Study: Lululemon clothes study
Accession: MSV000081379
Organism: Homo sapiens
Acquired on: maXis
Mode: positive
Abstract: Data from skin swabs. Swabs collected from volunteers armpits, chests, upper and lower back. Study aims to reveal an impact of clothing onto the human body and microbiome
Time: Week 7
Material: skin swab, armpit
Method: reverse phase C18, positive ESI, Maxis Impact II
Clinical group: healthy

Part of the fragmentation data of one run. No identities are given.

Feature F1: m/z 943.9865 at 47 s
943.998 <100>
808.763 <24>
796.807 <17>
746.310 <15>
817.634 <9>
626.191 <9>
414.762 <7>

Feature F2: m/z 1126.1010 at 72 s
205.097 <100>
922.007 <41>
188.070 <34>
923.025 <16>
205.123 <13>
206.107 <13>
249.061 <13>
162.984 <10>
209.081 <9>
189.074 <9>
295.186 <9>
777.436 <9>
744.596 <9>
868.500 <8>
159.092 <7>
132.081 <7>
922.974 <7>
964.124 <7>
677.972 <6>
1091.194 <6>
451.952 <6>
565.969 <5>
566.969 <5>
901.826 <5>
808.439 <5>
322.931 <5>
613.538 <5>
236.964 <5>
924.010 <4>
966.970 <4>
1117.833 <4>
944.976 <4>
880.986 <4>
1073.016 <4>
944.022 <3>

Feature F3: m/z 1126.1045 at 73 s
205.099 <100>
188.071 <56>
922.003 <33>
827.703 <13>
235.978 <12>
727.088 <11>
190.071 <11>
781.021 <10>
814.833 <10>
921.899 <10>
789.986 <10>
911.035 <10>
799.050 <10>
883.062 <10>
206.063 <9>
801.011 <9>
1064.916 <9>
187.857 <8>
928.714 <8>
189.076 <8>
454.963 <8>
206.095 <7>
740.358 <6>
924.010 <6>
250.913 <6>
922.764 <6>
923.014 <6>
205.009 <6>
1122.472 <6>
657.964 <5>
922.371 <5>
249.058 <5>
923.236 <4>

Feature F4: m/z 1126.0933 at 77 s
205.098 <100>
188.070 <49>
206.104 <33>
923.013 <27>
735.706 <25>
227.082 <22>
188.037 <18>
585.999 <18>
901.790 <15>
695.069 <14>
1066.567 <14>
189.079 <12>
943.979 <12>
903.867 <10>
922.013 <10>
543.963 <9>
789.996 <8>
1031.730 <8>
218.963 <4>

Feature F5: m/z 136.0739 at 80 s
136.074 <100>
136.108 <11>
136.166 <7>

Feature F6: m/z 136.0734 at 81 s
136.073 <100>

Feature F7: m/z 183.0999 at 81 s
183.099 <100>
159.973 <32>
141.958 <19>
156.062 <16>
148.978 <16>
106.961 <13>
90.948 <12>
163.962 <11>
165.093 <11>
166.987 <10>
113.964 <9>
177.987 <9>
147.994 <8>
119.082 <7>
156.144 <6>

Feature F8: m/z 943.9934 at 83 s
943.995 <100>
542.770 <29>
798.691 <29>
523.012 <28>
864.351 <21>
718.880 <20>
771.822 <19>
936.609 <18>
808.792 <17>
828.621 <17>
423.147 <16>
559.766 <15>
755.937 <14>
850.803 <13>
712.700 <11>
747.954 <10>
883.975 <10>

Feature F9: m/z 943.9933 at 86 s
943.991 <100>
302.058 <27>
822.213 <27>
728.712 <20>
168.062 <19>
321.891 <18>
587.157 <18>
655.990 <17>
143.103 <14>
414.109 <13>
921.888 <10>
584.130 <9>

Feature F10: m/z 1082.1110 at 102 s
161.108 <100>
162.112 <59>
144.084 <42>
881.667 <23>
802.167 <22>
922.012 <20>
789.980 <17>
906.689 <16>
946.012 <16>
1007.528 <15>
835.842 <12>
305.185 <11>
540.740 <11>
738.566 <11>
907.871 <10>
986.513 <10>

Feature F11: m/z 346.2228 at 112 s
346.223 <100>
123.116 <25>
102.094 <23>
257.067 <21>
303.118 <21>
279.867 <19>
192.907 <19>
295.094 <18>
206.083 <16>
284.883 <16>
303.028 <14>
298.982 <13>

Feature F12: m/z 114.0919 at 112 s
114.092 <100>
85.066 <13>

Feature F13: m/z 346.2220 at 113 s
346.223 <100>
102.092 <24>
231.124 <12>
301.878 <12>
288.853 <12>
124.117 <11>
270.141 <11>
123.110 <10>
229.109 <10>
290.147 <9>
302.024 <9>
237.231 <8>
344.169 <8>
114.089 <7>
341.073 <7>
264.175 <7>
175.118 <6>
320.880 <5>

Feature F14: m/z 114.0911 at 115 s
114.091 <100>
113.966 <21>

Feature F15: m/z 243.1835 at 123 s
243.182 <100>
102.092 <56>
123.118 <14>
184.167 <11>
128.107 <8>
124.126 <6>
122.075 <5>
167.113 <5>
95.088 <5>
103.093 <4>
161.032 <4>
201.107 <4>
86.101 <4>
119.029 <4>
241.149 <4>
150.139 <3>
86.104 <3>
121.107 <3>

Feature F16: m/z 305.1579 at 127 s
305.159 <100>
280.824 <17>
143.098 <16>
286.954 <16>
250.922 <14>
88.037 <13>
286.994 <13>
286.064 <12>
129.100 <12>
116.057 <11>
227.117 <11>
249.143 <11>
281.198 <11>
87.052 <10>
86.097 <10>
303.222 <10>
267.028 <9>
289.147 <9>
219.049 <9>
286.118 <9>
257.137 <9>
253.088 <8>
282.013 <7>
115.044 <7>
233.790 <7>
257.783 <4>

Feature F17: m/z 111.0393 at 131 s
99.013 <100>
87.001 <29>
92.984 <22>
88.024 <20>

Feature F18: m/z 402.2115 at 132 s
402.210 <100>
202.106 <58>
123.116 <29>
209.084 <26>
110.075 <24>
213.094 <23>
286.168 <22>
320.862 <22>
343.113 <22>
240.095 <21>
125.129 <21>
283.077 <21>
327.204 <21>
364.040 <19>
400.210 <18>
177.058 <16>
186.103 <16>
383.188 <16>
400.437 <16>
145.049 <15>
345.075 <15>
377.019 <12>

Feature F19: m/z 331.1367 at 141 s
331.139 <100>
135.081 <9>
137.029 <9>
163.088 <8>
113.062 <8>
200.168 <7>
231.084 <7>
244.086 <7>
312.921 <7>
172.134 <6>
260.899 <6>
276.906 <6>
187.115 <6>
216.117 <6>
294.920 <6>
306.877 <6>
106.032 <5>
276.078 <5>
222.012 <5>
311.110 <5>
258.899 <4>
299.130 <4>

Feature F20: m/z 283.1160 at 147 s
283.116 <100>
155.004 <24>
263.932 <20>
266.914 <19>
267.156 <17>
199.066 <15>
226.027 <14>
265.134 <14>
123.119 <12>
124.955 <12>
281.137 <11>
151.080 <9>

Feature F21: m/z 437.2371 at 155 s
437.236 <100>
379.832 <8>
419.684 <7>
114.091 <7>
435.675 <7>
239.984 <7>
181.111 <6>
131.118 <6>
194.054 <6>
106.050 <6>
223.028 <6>
403.884 <6>
165.078 <6>
253.090 <6>
127.088 <5>
129.103 <5>
195.073 <5>
158.124 <5>
203.030 <5>
142.090 <5>
211.108 <5>
296.868 <5>
112.117 <5>
164.112 <5>
189.101 <5>
225.147 <5>
378.095 <5>
111.074 <4>
267.132 <4>
269.755 <4>
188.111 <4>
284.026 <4>
413.249 <4>
391.204 <4>

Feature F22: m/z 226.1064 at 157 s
226.104 <100>
167.071 <30>
99.042 <25>
127.110 <25>
209.151 <19>
189.131 <17>
205.041 <17>
137.025 <15>
168.928 <10>

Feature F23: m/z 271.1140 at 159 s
247.021 <100>
180.926 <95>
203.019 <89>
251.775 <87>
253.100 <82>
211.009 <71>
254.226 <71>
265.037 <68>
249.055 <63>
179.056 <61>
254.045 <61>
231.057 <58>
140.067 <55>
252.964 <55>
213.057 <50>
246.991 <45>
230.005 <39>
234.838 <37>
203.067 <34>
234.097 <32>

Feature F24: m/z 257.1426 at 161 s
129.069 <100>
83.084 <97>
196.151 <97>
211.091 <91>
147.073 <83>
139.075 <71>
221.084 <71>
197.036 <69>
111.078 <66>
163.149 <66>
238.124 <63>
199.091 <60>
165.091 <54>
241.176 <43>

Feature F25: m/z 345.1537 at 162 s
345.151 <100>
188.988 <26>
181.052 <22>
142.057 <21>
327.207 <21>
299.099 <20>
162.118 <19>
199.164 <19>
282.120 <19>
341.665 <19>
305.101 <18>
197.047 <17>
269.170 <17>
311.159 <17>
163.066 <16>
321.991 <16>
119.985 <16>
202.891 <16>
227.046 <15>
247.129 <15>
187.153 <14>
243.092 <14>
287.156 <14>
337.946 <14>
215.137 <12>
246.100 <10>
328.141 <9>
339.397 <4>

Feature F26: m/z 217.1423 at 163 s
155.068 <100>
173.082 <97>
129.089 <24>
89.023 <24>
111.044 <23>
115.112 <23>
129.053 <20>
173.108 <18>
152.953 <17>
173.050 <15>
183.110 <15>
101.064 <14>
212.223 <10>

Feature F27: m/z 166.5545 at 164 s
124.042 <100>
148.053 <61>
155.049 <53>
158.054 <52>
111.049 <45>
146.043 <45>
154.970 <44>
146.022 <42>
100.992 <40>
128.032 <39>
145.022 <35>
162.014 <35>
148.980 <31>
115.040 <29>
155.109 <26>

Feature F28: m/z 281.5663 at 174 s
181.049 <100>
276.747 <37>
279.057 <37>
225.892 <31>
239.938 <30>
197.999 <29>
202.046 <29>
270.057 <29>
201.012 <28>
263.091 <28>
239.090 <26>
237.025 <25>
220.034 <24>
130.978 <23>
219.140 <18>
226.908 <15>
178.933 <14>
245.906 <12>
162.072 <11>
263.133 <9>

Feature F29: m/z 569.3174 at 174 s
569.316 <100>
315.205 <22>
129.103 <21>
201.122 <20>
309.034 <20>
396.367 <20>
277.095 <19>
239.090 <19>
273.069 <18>
414.186 <17>
502.093 <17>
377.057 <17>
540.114 <17>
315.049 <16>
547.237 <16>
507.278 <15>
512.053 <14>
537.156 <14>
84.078 <14>
281.144 <14>
369.130 <14>
446.840 <13>
267.128 <12>
505.190 <12>
553.029 <12>
567.092 <12>
295.025 <11>
375.022 <11>
359.136 <10>
429.313 <10>
492.859 <10>
269.098 <9>
450.979 <9>
516.035 <9>

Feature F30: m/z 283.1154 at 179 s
283.114 <100>
133.061 <11>
272.089 <10>
221.087 <7>
253.107 <7>
263.906 <7>
274.004 <7>
266.907 <7>
137.055 <7>
226.944 <7>
170.108 <6>
249.143 <6>
221.158 <6>
143.069 <5>
248.907 <5>
279.923 <3>

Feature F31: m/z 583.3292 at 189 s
583.329 <100>
581.343 <12>
536.169 <7>
581.173 <7>
540.110 <6>
563.739 <6>
169.086 <6>
343.784 <6>
239.090 <5>
406.140 <5>
331.145 <5>
340.087 <5>
422.904 <5>
504.743 <5>
532.845 <5>
283.117 <5>
465.305 <5>
365.134 <4>
467.713 <4>
518.046 <4>
581.101 <4>
354.156 <4>
86.097 <4>
468.515 <4>
485.815 <4>
581.721 <4>
338.961 <4>
374.999 <4>
384.167 <4>
390.213 <4>
412.497 <4>
456.221 <4>
559.143 <3>
448.757 <3>
501.134 <3>
581.288 <3>

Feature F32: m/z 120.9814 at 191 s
84.958 <100>
102.972 <46>
120.982 <31>

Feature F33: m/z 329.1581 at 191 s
329.158 <100>
327.143 <17>
283.164 <13>
236.891 <12>
315.997 <12>
235.095 <10>
305.056 <10>
294.929 <9>
307.063 <9>
296.162 <9>
273.839 <8>
306.906 <8>
183.094 <8>
293.174 <8>
327.034 <7>
160.053 <7>
254.099 <7>
289.100 <7>
327.215 <7>
288.995 <6>
268.138 <6>
277.894 <6>
309.048 <5>
311.117 <5>
311.922 <5>
312.911 <5>
313.143 <5>
325.060 <5>
327.171 <5>

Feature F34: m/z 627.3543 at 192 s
627.357 <100>
624.802 <15>
319.074 <11>
261.853 <11>
435.185 <10>
516.583 <10>
414.077 <9>
445.981 <9>
462.260 <8>
284.181 <7>
336.973 <7>
239.041 <7>
461.075 <6>
571.321 <6>
217.084 <6>
319.106 <6>
568.516 <6>
425.000 <6>
181.052 <5>
530.104 <5>
568.868 <5>
593.767 <5>
565.003 <4>
624.145 <4>
129.103 <4>
453.448 <3>

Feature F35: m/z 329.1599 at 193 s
329.158 <100>
316.383 <28>
219.016 <24>
127.110 <24>
326.153 <24>
327.138 <22>
183.137 <21>
248.923 <21>
255.091 <18>
190.874 <17>
223.102 <16>
234.152 <16>
235.975 <16>
241.078 <15>
313.006 <15>
253.138 <14>
311.911 <14>
313.175 <13>
223.168 <13>
302.145 <13>
173.147 <12>
209.105 <12>
183.110 <11>
276.903 <9>
295.162 <9>
311.184 <9>
317.294 <7>

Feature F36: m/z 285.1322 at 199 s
285.131 <100>
132.969 <19>
203.910 <12>
263.880 <11>
95.085 <9>
266.914 <9>
205.084 <9>
225.091 <9>
176.896 <9>
111.045 <8>
184.168 <8>
189.040 <8>
193.040 <8>
259.089 <7>
211.064 <7>

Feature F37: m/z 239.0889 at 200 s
239.089 <100>
216.088 <12>
164.927 <7>
163.074 <7>
225.177 <6>
159.102 <6>
205.033 <6>
207.077 <5>
165.068 <5>
220.105 <4>
214.927 <3>
221.167 <3>

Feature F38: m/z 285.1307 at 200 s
285.132 <100>
241.140 <11>
205.130 <9>
231.139 <9>
267.090 <8>
95.091 <8>
205.081 <8>
189.123 <7>
211.157 <7>
151.038 <7>
276.115 <7>
279.011 <7>
213.135 <6>
229.040 <6>
266.147 <6>

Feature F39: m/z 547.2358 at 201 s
547.236 <100>
401.846 <19>
481.296 <17>
224.177 <16>
458.505 <16>
463.533 <15>
479.355 <15>
308.065 <14>
363.075 <14>
436.819 <13>
308.107 <13>
466.152 <13>
237.167 <12>
313.133 <12>
494.740 <12>
431.959 <12>
309.108 <11>
402.848 <11>
508.967 <11>
217.111 <10>
367.284 <9>
526.996 <9>
541.217 <9>
306.069 <9>
350.963 <9>
335.155 <8>
337.101 <8>
459.183 <8>
390.883 <8>
540.138 <8>
254.093 <7>
531.275 <7>
363.246 <7>
450.920 <5>

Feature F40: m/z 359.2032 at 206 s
359.202 <100>
197.020 <17>
302.993 <16>
338.961 <15>
342.173 <15>
205.118 <14>
271.117 <14>
331.153 <14>
357.244 <14>
331.220 <13>
342.247 <12>
179.069 <11>
275.863 <11>
304.945 <11>
272.891 <11>
191.064 <9>
241.136 <7>
336.918 <7>
163.075 <6>
323.687 <5>
324.171 <3>
